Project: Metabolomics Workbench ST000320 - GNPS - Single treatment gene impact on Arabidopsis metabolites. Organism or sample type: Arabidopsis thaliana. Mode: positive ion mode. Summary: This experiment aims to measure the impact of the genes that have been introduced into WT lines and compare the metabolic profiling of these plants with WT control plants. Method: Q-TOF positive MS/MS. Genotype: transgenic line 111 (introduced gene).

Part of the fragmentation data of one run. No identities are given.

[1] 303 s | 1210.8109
m/z (Th) | intensity [%]
:--- | :---
46.9820 | 9
125.9965 | 18
153.0926 | 10
185.1001 | 9
223.7410 | 9
257.1570 | 17
257.9865 | 29
259.1647 | 100
259.2381 | 14
259.9593 | 12
318.9089 | 10
376.4155 | 13
380.3708 | 11
387.9137 | 10
401.3653 | 18
403.2670 | 9
428.8450 | 10
430.5077 | 12
440.8423 | 10
530.7993 | 13
530.8523 | 10
589.2934 | 10
635.0377 | 10
721.0868 | 10
745.7571 | 12
783.3427 | 27
883.8217 | 16
940.2205 | 9
1007.5913 | 14
1031.2168 | 12
1065.4484 | 14
1083.5802 | 13
1105.2235 | 12
1119.7288 | 43
1136.7256 | 9
1161.8890 | 20

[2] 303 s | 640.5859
m/z (Th) | intensity [%]
:--- | :---
139.1477 | 10
209.2205 | 3
230.9696 | 2
255.2236 | 6
268.0606 | 5
283.2657 | 100
288.0988 | 2
311.2933 | 7
350.8654 | 4
429.3689 | 2
540.7971 | 2
591.4965 | 6
640.5827 | 71

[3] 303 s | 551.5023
m/z (Th) | intensity [%]
:--- | :---
43.0597 | 11
71.0829 | 8
85.1020 | 51
97.1052 | 15
102.0712 | 100
102.1312 | 8
109.0993 | 19
193.1455 | 16
208.7721 | 5
220.9211 | 19
239.2522 | 16
267.1247 | 5
282.0269 | 5
288.9272 | 13
310.6680 | 28
339.1297 | 6
380.7502 | 15
403.1808 | 21
420.8022 | 5
424.1280 | 13
450.4964 | 5
523.9008 | 8
551.5104 | 40

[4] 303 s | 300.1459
m/z (Th) | intensity [%]
:--- | :---
67.8974 | 5
67.9138 | 4
69.9758 | 6
106.0606 | 26
116.9262 | 4
126.0383 | 25
185.0454 | 4
187.2397 | 4
198.2528 | 4
205.9364 | 4
220.9714 | 3
222.1854 | 5
252.8795 | 4
257.0298 | 5
292.9114 | 4
300.1462 | 100

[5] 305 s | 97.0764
m/z (Th) | intensity [%]
:--- | :---
56.0497 | 100
73.0253 | 10
87.1100 | 10
97.0780 | 81

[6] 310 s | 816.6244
m/z (Th) | intensity [%]
:--- | :---
40.0501 | 11
48.0709 | 10
112.8868 | 9
146.1509 | 9
159.8967 | 9
184.0729 | 87
211.7791 | 10
328.2813 | 10
394.1149 | 9
441.2642 | 9
457.0525 | 10
467.9226 | 10
468.0966 | 9
531.6595 | 10
535.1617 | 9
550.4170 | 9
596.8954 | 11
600.3773 | 14
600.4467 | 13
605.7814 | 10
611.9798 | 9
619.6149 | 14
651.3670 | 10
694.6949 | 9
713.7630 | 10
721.2714 | 9
730.8984 | 10
758.5712 | 100
758.7273 | 11
758.8326 | 9
773.0729 | 21
773.1564 | 11
777.0110 | 12
780.2072 | 9

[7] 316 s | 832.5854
m/z (Th) | intensity [%]
:--- | :---
63.9969 | 4
65.9991 | 5
85.0673 | 9
85.0954 | 3
86.0964 | 30
129.9398 | 4
182.7858 | 4
208.2490 | 4
218.2553 | 3
225.2691 | 3
254.2875 | 3
261.1213 | 4
264.7903 | 4
290.6833 | 3
296.1524 | 3
315.6956 | 4
319.3086 | 3
339.8066 | 3
343.9806 | 3
373.1458 | 4
438.6858 | 4
459.7826 | 5
527.1133 | 4
549.7781 | 3
585.9564 | 4
649.5023 | 44
651.6020 | 4
735.2068 | 4
764.1114 | 3
766.5563 | 8
773.5038 | 53
773.6812 | 8
774.4773 | 12
815.5979 | 4
829.3529 | 8
832.5767 | 100

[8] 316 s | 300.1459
m/z (Th) | intensity [%]
:--- | :---
45.0340 | 100
45.0587 | 19
64.0885 | 9
68.0097 | 11
89.0635 | 19
93.1187 | 16
102.0713 | 10
106.0623 | 27
122.8562 | 9
129.0835 | 9
163.0861 | 10
202.8011 | 15
239.0591 | 11
244.7848 | 9
246.8773 | 11
252.0844 | 29
252.2037 | 11
264.1168 | 44
264.1639 | 9

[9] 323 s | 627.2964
m/z (Th) | intensity [%]
:--- | :---
69.8842 | 7
73.9216 | 6
139.1195 | 7
197.9762 | 6
231.1758 | 6
266.2598 | 6
285.2666 | 15
286.9482 | 6
319.9149 | 6
329.9575 | 6
339.7220 | 6
347.4304 | 6
349.4031 | 6
404.7553 | 6
420.2130 | 9
437.3274 | 6
437.9159 | 6
452.0072 | 7
471.1027 | 6
502.8874 | 6
503.0374 | 7
528.4594 | 6
583.4875 | 16
627.2893 | 100

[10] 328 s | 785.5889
m/z (Th) | intensity [%]
:--- | :---
52.0050 | 9
52.0213 | 10
87.0262 | 9
88.0393 | 9
125.8412 | 11
152.0627 | 9
177.1084 | 48
183.9682 | 9
184.0685 | 100
184.1308 | 21
185.0662 | 25
195.0120 | 33
200.1558 | 9
285.0428 | 24
318.2021 | 15
326.8771 | 9
368.3349 | 9
405.2650 | 10
465.2417 | 14
466.3460 | 10
475.4954 | 19
485.8338 | 9
489.7429 | 16
495.0945 | 11
527.1661 | 10
536.3717 | 9
659.8824 | 10
690.2814 | 14
766.0993 | 23
785.5883 | 56

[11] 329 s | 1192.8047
m/z (Th) | intensity [%]
:--- | :---
203.1098 | 4
259.1702 | 100
259.3221 | 2
260.1698 | 4
785.4622 | 4
787.4729 | 2
841.5129 | 3
843.5369 | 3
895.4590 | 4
897.5850 | 2
951.5159 | 6
1007.5872 | 22
1008.6118 | 2
1045.6283 | 5
1063.6503 | 24
1101.6993 | 3
1119.7100 | 11
1192.8010 | 16

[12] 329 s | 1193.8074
m/z (Th) | intensity [%]
:--- | :---
259.1686 | 100
259.3206 | 3
260.1698 | 18
587.9532 | 3
745.3552 | 2
842.5563 | 2
897.5752 | 2
898.6010 | 2
1007.5867 | 8
1008.5870 | 14
1045.6404 | 2
1046.6390 | 2
1063.6578 | 6
1064.6490 | 13
1065.6530 | 3
1119.7091 | 2
1120.7231 | 8
1193.8143 | 10

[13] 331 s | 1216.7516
m/z (Th) | intensity [%]
:--- | :---
44.9857 | 34
73.0600 | 44
75.0470 | 34
90.9803 | 71
112.0775 | 46
131.0777 | 43
146.8808 | 34
153.8962 | 37
186.1981 | 35
215.9029 | 34
312.2774 | 100
361.3462 | 37
393.0664 | 37
450.3844 | 34
505.4344 | 36
554.7513 | 37
558.2884 | 42
602.0128 | 41
638.6364 | 61
640.0992 | 34
649.2579 | 34
658.8946 | 34
768.2584 | 37
787.4521 | 34
797.5262 | 38
810.5555 | 34
817.8624 | 39
831.9528 | 38
862.4073 | 52
862.4849 | 38
946.3590 | 37
995.5753 | 34
999.3486 | 44
1081.1616 | 48
1114.4658 | 34

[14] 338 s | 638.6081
m/z (Th) | intensity [%]
:--- | :---
41.0645 | 2
132.9232 | 2
153.1264 | 5
236.2364 | 2
261.1577 | 2
283.1301 | 3
283.2633 | 100
283.3511 | 7
284.1179 | 2
284.2678 | 6
284.3092 | 2
297.9644 | 4
298.6998 | 3
308.9263 | 5
311.2921 | 94
312.2088 | 2
312.3154 | 4
316.8094 | 2
380.6508 | 3
391.7245 | 2
420.7432 | 2
443.4450 | 3
449.0447 | 2
544.6257 | 3
549.4830 | 2
554.9929 | 3
578.3098 | 3
613.3515 | 2
635.0367 | 3
638.6022 | 85

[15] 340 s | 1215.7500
m/z (Th) | intensity [%]
:--- | :---
41.0676 | 12
143.8547 | 12
198.8021 | 12
260.3248 | 16
292.3549 | 13
296.2867 | 13
341.3964 | 32
358.2524 | 13
366.9920 | 11
435.1097 | 19
450.1049 | 13
495.2460 | 11
546.0068 | 11
550.1124 | 24
555.2665 | 13
599.7328 | 12
619.5392 | 100
651.5867 | 11
699.8833 | 12
710.8670 | 12
742.4673 | 13
752.9436 | 12
756.3835 | 14
795.5203 | 21
801.9952 | 13
807.5346 | 15
826.4474 | 12
857.8820 | 11
885.9874 | 17
922.8568 | 14
923.2023 | 16
926.7473 | 12
956.4046 | 13
1054.3776 | 12
1076.0038 | 11
1125.0889 | 16

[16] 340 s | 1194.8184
m/z (Th) | intensity [%]
:--- | :---
100.0842 | 1
123.8520 | 1
177.1843 | 1
197.8799 | 1
526.8110 | 1
563.2096 | 2
593.8310 | 1
599.4784 | 1
619.2749 | 6
675.3629 | 3
729.3115 | 3
729.3956 | 1
731.4070 | 5
785.3601 | 6
786.3413 | 1
786.4623 | 2
787.4563 | 2
787.5383 | 1
787.7112 | 1
799.8159 | 1
841.4152 | 15
843.5602 | 2
897.4651 | 11
897.5952 | 1
900.1310 | 2
931.4590 | 2
953.4818 | 3
953.5607 | 2
953.8321 | 1
1009.5602 | 2
1065.6158 | 1
1165.6259 | 1
1168.3336 | 1
1178.6249 | 1
1185.1221 | 1
1194.8152 | 100

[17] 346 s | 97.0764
m/z (Th) | intensity [%]
:--- | :---
42.0319 | 100
56.0480 | 93
70.0634 | 14
70.0778 | 25

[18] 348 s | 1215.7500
m/z (Th) | intensity [%]
:--- | :---
116.1269 | 14
196.8621 | 11
204.2613 | 23
249.7372 | 11
328.4048 | 12
348.3514 | 13
372.8277 | 12
402.2138 | 11
430.3750 | 12
465.7111 | 11
468.2791 | 11
484.0877 | 11
531.0632 | 24
561.9170 | 12
572.1340 | 19
578.6220 | 12
626.0513 | 12
666.4943 | 12
671.3519 | 11
681.9603 | 13
788.1222 | 15
790.9162 | 17
796.8762 | 12
818.2243 | 13
831.7819 | 11
876.6910 | 15
990.7062 | 100
1008.1562 | 15
1019.3108 | 15
1037.0507 | 12
1042.7522 | 11
1052.9786 | 13
1099.2340 | 13
1116.0372 | 17
1125.1320 | 11
1132.2487 | 13

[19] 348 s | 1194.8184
m/z (Th) | intensity [%]
:--- | :---
95.8936 | 4
179.0312 | 4
252.2355 | 5
259.1528 | 5
280.1141 | 8
310.9679 | 4
352.7502 | 5
486.7453 | 6
582.2211 | 5
619.2614 | 10
622.4626 | 12
632.6796 | 8
642.2802 | 5
656.9932 | 4
678.2438 | 5
711.2529 | 8
729.3004 | 4
731.4044 | 6
739.6666 | 4
784.8905 | 4
841.3735 | 5
841.4567 | 5
855.2589 | 4
866.5506 | 4
897.4916 | 7
927.5273 | 5
945.0677 | 38
945.3173 | 12
953.5395 | 4
1048.4988 | 6
1073.6000 | 4
1127.7538 | 4
1149.7009 | 36
1165.0768 | 4
1165.6031 | 5
1194.8114 | 100

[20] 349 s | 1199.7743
m/z (Th) | intensity [%]
:--- | :---
88.9052 | 4
183.8442 | 4
227.2313 | 4
255.0308 | 7
279.6898 | 11
285.9961 | 8
320.2234 | 4
354.2626 | 5
407.6742 | 5
449.9073 | 4
510.3428 | 4
560.1461 | 10
616.5706 | 5
657.3328 | 7
703.0619 | 5
755.5139 | 4
786.6144 | 6
864.9207 | 5
876.0126 | 4
915.1155 | 6
937.7735 | 6
983.4334 | 6
1004.9125 | 4
1027.2864 | 5
1028.8881 | 16
1035.3843 | 4
1035.6431 | 5
1047.9625 | 7
1097.4855 | 6
1099.3685 | 5
1100.5878 | 5
1101.3311 | 4
1127.1571 | 5
1156.2909 | 5
1160.1445 | 9
1199.7722 | 100

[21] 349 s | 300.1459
m/z (Th) | intensity [%]
:--- | :---
45.0353 | 20
62.0579 | 28
106.0667 | 100
108.0848 | 8
108.1061 | 3
118.0534 | 4
121.0770 | 6
131.9599 | 3
154.8887 | 3
168.0490 | 12
179.1215 | 4
186.9806 | 4
208.9217 | 4
213.2362 | 6
241.0554 | 4
252.0751 | 10
281.9106 | 4
300.1443 | 56

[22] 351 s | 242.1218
m/z (Th) | intensity [%]
:--- | :---
56.9471 | 12
67.0526 | 49
68.9319 | 8
78.9898 | 14
106.0630 | 100
107.0618 | 66
107.0855 | 23
136.0420 | 11
140.9601 | 9
197.2433 | 11
198.0245 | 9

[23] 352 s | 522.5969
m/z (Th) | intensity [%]
:--- | :---
101.9424 | 4
111.8700 | 4
154.1221 | 3
170.1444 | 4
178.9736 | 4
276.1062 | 3
288.9165 | 9
298.3516 | 8
310.0165 | 3
350.3485 | 4
358.8283 | 3
379.9337 | 10
424.2871 | 3
430.4238 | 3
475.9960 | 3
483.5196 | 3
484.5560 | 3
519.6100 | 4
522.5944 | 100

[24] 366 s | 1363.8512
m/z (Th) | intensity [%]
:--- | :---
123.1252 | 6
142.8317 | 8
173.8581 | 5
198.0486 | 4
210.0871 | 26
236.8370 | 4
238.7769 | 4
351.9189 | 11
468.7544 | 4
530.1899 | 15
572.5759 | 5
596.9906 | 5
624.4975 | 4
637.8181 | 4
639.4904 | 8
651.6735 | 4
655.1390 | 5
695.9437 | 7
701.4090 | 100
701.6406 | 4
702.4200 | 26
703.6511 | 4
735.0944 | 5
792.6810 | 5
827.8483 | 4
832.2336 | 4
853.7477 | 4
975.7636 | 4
995.7992 | 4
1024.5057 | 9
1036.4540 | 4
1088.3854 | 4
1109.4202 | 5
1138.0885 | 13
1146.2390 | 5
1175.8140 | 4

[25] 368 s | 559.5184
m/z (Th) | intensity [%]
:--- | :---
80.0494 | 21
80.0652 | 7
125.0633 | 2
126.0674 | 2
131.8725 | 3
186.2038 | 2
187.2320 | 3
238.9207 | 2
256.2708 | 2
303.1014 | 2
304.7503 | 2
341.3975 | 2
471.9327 | 2
517.4527 | 2
557.6246 | 3
557.8054 | 3
557.8631 | 3
559.5118 | 100

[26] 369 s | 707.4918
m/z (Th) | intensity [%]
:--- | :---
45.0457 | 74
45.9540 | 11
77.9051 | 10
90.9715 | 37
102.0170 | 10
175.0166 | 100
182.8170 | 28
222.9648 | 10
227.1440 | 14
252.0573 | 15
254.7655 | 16
259.1705 | 16
259.2116 | 9
260.1095 | 11
292.7944 | 9
304.1869 | 15
322.2700 | 36
365.2216 | 10
372.3119 | 15
443.1239 | 10
476.1791 | 14
477.7895 | 11
482.2066 | 10
502.8952 | 13
563.1300 | 33
583.2059 | 10
607.3919 | 12
659.2331 | 9
667.2340 | 50
667.2985 | 28
667.4881 | 10

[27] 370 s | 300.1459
m/z (Th) | intensity [%]
:--- | :---
91.0504 | 37
93.0545 | 100
93.1240 | 11
96.9823 | 11
106.0683 | 41
111.0871 | 13
163.9237 | 15
165.0392 | 33
166.8304 | 18
190.2460 | 13
194.8930 | 11
238.0765 | 12

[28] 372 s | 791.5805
m/z (Th) | intensity [%]
:--- | :---
76.0499 | 3
94.9505 | 3
107.1088 | 3
133.0857 | 9
157.1267 | 2
184.0767 | 11
186.0715 | 10
272.0931 | 2
274.9017 | 2
443.6926 | 2
458.6899 | 3
475.7830 | 2
493.3723 | 11
493.4216 | 3
548.5434 | 3
550.5247 | 2
604.3402 | 2
621.8834 | 5
681.9008 | 2
698.7610 | 3
703.5770 | 3
737.4064 | 4
766.1269 | 3
775.3135 | 3
779.0605 | 3
791.5852 | 100

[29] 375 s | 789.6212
m/z (Th) | intensity [%]
:--- | :---
60.0802 | 3
86.1002 | 2
134.0871 | 5
179.1240 | 2
184.0730 | 100
184.1386 | 8
184.1908 | 3
185.0729 | 12
185.1471 | 2
312.9154 | 5
789.6184 | 25

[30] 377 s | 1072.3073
m/z (Th) | intensity [%]
:--- | :---
255.1368 | 12
279.6959 | 8
281.0445 | 35
282.0544 | 7
312.0017 | 6
341.0245 | 28
355.0645 | 72
355.1506 | 5
356.2449 | 5
356.4381 | 7
357.1103 | 5
357.1400 | 7
371.1007 | 100
371.2729 | 6
372.1035 | 5
415.0417 | 40
429.0907 | 59
430.0811 | 10
445.1136 | 88
503.1004 | 36
503.1908 | 5
511.2904 | 11
519.1494 | 26
519.2239 | 5
520.9989 | 5
570.4739 | 5
611.4462 | 10
640.3470 | 6
798.5206 | 19
815.2408 | 5
829.7236 | 5
852.1211 | 9
875.2486 | 5
985.3239 | 11
1026.1138 | 19
1037.2483 | 9

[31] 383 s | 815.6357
m/z (Th) | intensity [%]
:--- | :---
107.8900 | 2
165.1095 | 5
184.0712 | 100
184.1412 | 5
184.1796 | 4
185.0744 | 17
215.8405 | 2
244.1910 | 4
322.6628 | 2
367.3315 | 3
367.6729 | 2
373.4113 | 2
376.0791 | 2
395.3693 | 4
466.8782 | 3
515.3231 | 3
534.0450 | 3
552.5740 | 3
554.5295 | 4
584.9670 | 2
594.8593 | 2
657.6551 | 2
661.8321 | 3
671.0676 | 2
725.4333 | 3
725.8131 | 2
728.4144 | 3
755.9068 | 2
762.4890 | 3
772.4791 | 10
796.5349 | 3
815.6386 | 79

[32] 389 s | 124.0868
m/z (Th) | intensity [%]
:--- | :---
42.0367 | 74
42.0627 | 18
43.0317 | 69
73.8811 | 28
88.0714 | 29
124.0904 | 100

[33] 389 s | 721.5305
m/z (Th) | intensity [%]
:--- | :---
59.0617 | 100
85.0977 | 5
137.1304 | 2
177.9424 | 3
221.1355 | 3
251.1500 | 3
251.1920 | 3
283.2917 | 4
328.3530 | 3
328.4023 | 3
330.9393 | 3
397.2722 | 9
401.6537 | 3
451.3205 | 4
505.3718 | 3
512.5416 | 4
561.0590 | 3
579.5229 | 13
579.6261 | 4
579.6937 | 3
579.8090 | 4
579.9651 | 3
580.5494 | 65
580.7179 | 3
581.0211 | 4
583.5034 | 4
596.8209 | 3
608.6820 | 3
666.6136 | 2
666.7023 | 2
683.8368 | 3
695.9808 | 3

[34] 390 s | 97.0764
m/z (Th) | intensity [%]
:--- | :---
41.0306 | 4
49.8897 | 6
56.0505 | 100
56.1045 | 5
57.2639 | 4
88.7476 | 4
97.0757 | 6

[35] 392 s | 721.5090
m/z (Th) | intensity [%]
:--- | :---
50.0723 | 4
59.0642 | 100
95.0805 | 5
109.0928 | 7
109.1178 | 5
110.9726 | 4
155.8331 | 5
232.0688 | 8
284.0201 | 4
332.7598 | 5
367.1781 | 4
376.7047 | 4
384.8025 | 5
394.8561 | 4
396.6957 | 4
477.0304 | 4
491.7896 | 5
557.7314 | 4
580.5352 | 14
600.8997 | 4
611.6910 | 9
620.5806 | 5
642.3535 | 4
675.4687 | 17
675.5464 | 5
686.7063 | 5

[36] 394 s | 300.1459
m/z (Th) | intensity [%]
:--- | :---
65.0076 | 10
93.0660 | 29
93.1074 | 11
96.0783 | 61
100.0552 | 12
106.0618 | 100
107.0360 | 10
109.0969 | 44
116.0461 | 28
121.0122 | 55
121.0694 | 12
127.8340 | 10
147.8083 | 10
155.0172 | 11
196.0174 | 30
217.7978 | 10
236.0924 | 26

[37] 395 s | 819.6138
m/z (Th) | intensity [%]
:--- | :---
58.0407 | 5
118.0466 | 2
149.9597 | 2
229.0702 | 3
246.0030 | 3
284.7726 | 2
323.3761 | 2
335.2052 | 12
356.0268 | 2
360.0481 | 3
365.1671 | 3
397.0399 | 5
420.0131 | 3
421.2413 | 5
429.2301 | 8
466.1603 | 2
489.7334 | 3
492.2774 | 3
528.8956 | 2
540.5173 | 2
606.8871 | 3
628.0405 | 3
628.7568 | 7
647.4418 | 3
658.6447 | 3
682.0873 | 3
685.7620 | 3
704.8760 | 2
706.7180 | 10
819.6110 | 100

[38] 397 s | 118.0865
m/z (Th) | intensity [%]
:--- | :---
58.0669 | 100
75.9705 | 8
85.9885 | 8
103.0524 | 11

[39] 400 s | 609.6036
m/z (Th) | intensity [%]
:--- | :---
45.0457 | 80
66.0905 | 9
77.9871 | 10
133.0895 | 40
193.1606 | 30
224.2366 | 16
226.9796 | 9
230.9517 | 8
281.2968 | 86
282.2798 | 100
286.0083 | 16
299.3034 | 100
300.3078 | 27
309.3162 | 56
310.3169 | 94
327.3391 | 80
337.3450 | 32
388.9208 | 11
408.7298 | 8
457.1139 | 8
462.9413 | 46
476.5734 | 12
498.1696 | 14
499.9889 | 8
505.8111 | 8
519.9065 | 11
521.6024 | 8
528.4462 | 9
565.5662 | 68
567.9865 | 17
571.2296 | 8
598.7057 | 10
602.9884 | 12

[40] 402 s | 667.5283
m/z (Th) | intensity [%]
:--- | :---
43.9610 | 4
77.9406 | 2
110.9788 | 2
131.9119 | 2
132.0049 | 4
132.0228 | 3
136.9612 | 2
167.1013 | 2
216.0211 | 2
267.2713 | 2
283.2644 | 5
301.2100 | 6
354.9220 | 2
357.2354 | 5
452.7624 | 2
463.4233 | 6
463.4638 | 4
474.8690 | 2
503.2938 | 2
505.9297 | 2
552.2919 | 2
554.9950 | 2
564.6578 | 6
604.1298 | 2
647.0536 | 5
667.5203 | 100
